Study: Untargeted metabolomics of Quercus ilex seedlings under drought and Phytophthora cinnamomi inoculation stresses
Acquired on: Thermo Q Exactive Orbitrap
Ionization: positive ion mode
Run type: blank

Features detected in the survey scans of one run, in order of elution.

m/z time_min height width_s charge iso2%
109.0622 10.30 1.9e5 3 - -
355.1520 10.31 3.9e5 2 - -
372.1655 10.31 4.0e5 10 - -
439.1493 10.31 2.4e5 8 - -
206.0891 10.31 2.2e5 3 - -
104.0097 10.31 2.0e5 5 - -
154.0470 10.31 1.9e5 2 - -
130.9650 10.32 5.4e5 12 - -
116.9927 10.32 2.5e5 9 - -
215.0999 10.32 2.1e5 13 - -
293.2083 10.32 6.8e5 3 - -
566.8877 10.32 2.1e5 3 - -
365.2657 10.33 1.2e6 3 1 -
151.0962 10.33 5.8e5 3 - -
350.2660 10.33 3.6e5 2 - -
120.1016 10.33 2.1e5 6 - -
201.0367 10.33 1.9e5 5 - -
263.1978 10.33 1.5e6 2 - -
197.1144 10.33 3.1e5 22 - -
241.2159 10.33 2.8e5 2 - -
427.2451 10.33 2.7e5 1 - -
346.9571 10.33 1.9e5 12 - -
380.3365 10.34 1.6e6 3 1 -
363.3099 10.34 9.8e5 3 - -
336.3103 10.34 6.8e5 3 - -
487.3232 10.34 3.0e5 4 - -
259.2052 10.34 2.8e5 2 - -
164.1278 10.34 2.1e5 5 - -
161.9692 10.34 2.0e5 3 - -
424.3626 10.34 1.6e6 3 1 -
325.2345 10.34 7.4e5 3 - -
195.1225 10.34 5.2e5 4 - -
443.2975 10.34 3.1e5 5 - -
139.0727 10.34 2.3e5 5 - -
285.2421 10.34 1.9e5 3 - -
116.9819 10.35 9.6e5 6 - -
407.3362 10.35 6.4e5 3 - -
451.3622 10.35 6.2e5 3 - -
405.3334 10.35 4.9e5 3 - -
665.3436 10.35 3.5e5 2 - -
